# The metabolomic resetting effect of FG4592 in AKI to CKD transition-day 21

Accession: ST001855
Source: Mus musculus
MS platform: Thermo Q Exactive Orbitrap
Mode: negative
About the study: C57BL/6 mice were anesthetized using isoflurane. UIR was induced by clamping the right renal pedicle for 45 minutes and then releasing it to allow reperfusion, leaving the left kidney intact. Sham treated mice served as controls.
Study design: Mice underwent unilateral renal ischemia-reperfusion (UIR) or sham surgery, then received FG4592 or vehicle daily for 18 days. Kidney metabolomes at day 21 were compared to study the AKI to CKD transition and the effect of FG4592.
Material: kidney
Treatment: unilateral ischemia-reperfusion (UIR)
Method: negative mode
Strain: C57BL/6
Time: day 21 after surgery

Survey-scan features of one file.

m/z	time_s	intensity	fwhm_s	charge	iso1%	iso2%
127.013	288	1.3e5	8	-	-	-
164.926	288	2.8e4	70	-	-	-
116.070	289	3.7e5	5	-	-	-
158.977	289	3.3e5	7	-	-	-
130.050	289	1.9e5	6	-	-	-
158.081	289	4.1e5	3	-	-	-
144.065	290	1.8e5	5	1	9	-
104.034	291	2.1e5	16	-	-	-
125.034	292	1.5e5	2	-	-	-
732.289	294	3.6e4	4	-	-	-
242.943	294	3.3e4	86	-	-	-
337.089	294	3.3e4	14	-	-	-
112.984	295	4.0e5	3	-	-	-
217.029	296	2.6e4	16	-	-	-
158.977	297	3.6e5	9	-	-	-
130.050	297	2.0e5	5	-	-	-
116.070	297	3.8e5	6	-	-	-
151.025	297	3.3e5	2	-	-	-
144.065	297	1.8e5	4	-	-	-
146.960	297	1.2e5	156	-	-	-
251.078	297	6.7e4	11	-	-	-
213.879	297	4.5e4	45	-	-	-
179.034	297	3.8e4	11	-	-	-
134.046	298	3.6e5	10	-	-	-
190.054	298	6.9e4	7	-	-	-
269.067	298	5.5e4	8	-	-	-
177.902	298	4.6e4	20	-	-	-
125.034	299	1.7e5	6	-	-	-
218.103	299	1.3e5	21	-	-	-
273.891	299	1.1e5	22	-	-	-
206.045	299	6.6e4	8	-	-	-
112.984	299	4.3e5	4	-	-	-
121.028	299	2.7e5	18	-	-	-
248.973	299	3.2e4	10	-	-	-
99.924	299	3.0e4	40	-	-	-
134.046	299	3.7e5	2	-	-	-
117.018	300	2.5e5	20	-	-	-
144.914	300	2.9e4	35	-	-	-
203.001	300	2.6e4	9	-	-	-
116.070	300	3.5e5	3	-	-	-
129.018	300	1.5e5	32	-	-	-
255.880	301	3.5e4	24	-	-	-
112.984	302	4.0e5	3	-	-	-
143.914	302	2.1e5	73	-	-	-
150.041	302	3.1e4	6	-	-	-
151.025	303	3.4e5	7	-	-	-
258.008	303	3.5e4	11	-	-	-
134.046	304	5.6e5	5	-	-	-
158.977	304	3.2e5	127	-	-	-
130.050	304	2.1e5	5	-	-	-
104.034	304	2.0e5	6	-	-	-
188.985	304	3.1e4	10	-	-	-
112.984	304	4.0e5	5	-	-	-
117.018	305	2.0e5	3	-	-	-
135.970	305	3.5e4	32	-	-	-
137.023	305	2.2e5	4	-	-	-
330.070	305	8.1e4	3	-	-	-
303.050	305	7.3e4	3	-	-	-
397.032	305	3.1e4	4	-	-	-
268.071	305	2.9e4	3	-	-	-
297.119	306	8.0e4	7	1	18	-
335.061	306	5.0e4	3	-	-	-
220.918	306	4.2e5	9	1	5	99
156.065	306	3.7e5	12	1	8	-
124.039	306	3.3e5	29	-	-	-
188.001	307	1.2e5	10	-	-	-
224.912	308	1.2e5	8	-	-	-
293.115	308	4.5e4	6	-	-	-
116.070	308	3.9e5	4	-	-	-
131.034	308	1.8e5	4	-	-	-
266.090	308	6.3e4	7	-	-	-
634.071	308	3.7e4	3	-	-	-
237.091	308	9.8e4	4	-	-	-
316.532	308	4.5e4	2	-	-	-
252.088	308	2.8e4	10	-	-	-
117.018	309	2.1e5	4	-	-	-
130.050	309	2.0e5	5	-	-	-
122.023	309	4.6e5	10	-	-	-
129.054	309	2.3e5	46	-	-	-
334.863	309	1.1e5	17	1	12	-
232.924	309	3.3e4	9	-	-	-
134.893	310	5.0e5	4	-	-	-
116.070	310	3.8e5	2	-	-	-
142.050	310	2.7e5	6	-	-	-
154.946	310	1.3e5	17	-	-	-
383.115	310	1.1e5	6	1	14	-
173.956	310	7.3e4	17	-	-	-
175.958	310	3.3e4	106	-	-	-
282.085	311	4.0e5	3	1	10	-
137.023	311	2.4e5	11	-	-	-
149.993	311	7.6e4	25	-	-	-
150.041	311	2.9e4	5	-	-	-
481.058	311	3.2e4	2	-	-	-
218.963	311	2.8e4	23	-	-	-
365.136	312	3.4e5	4	1	21	-
336.860	313	1.2e5	17	1	13	37
116.070	313	4.1e5	6	-	-	-
420.980	313	2.8e4	7	-	-	-
150.041	314	3.1e4	7	-	-	-
104.034	314	1.8e5	9	-	-	-
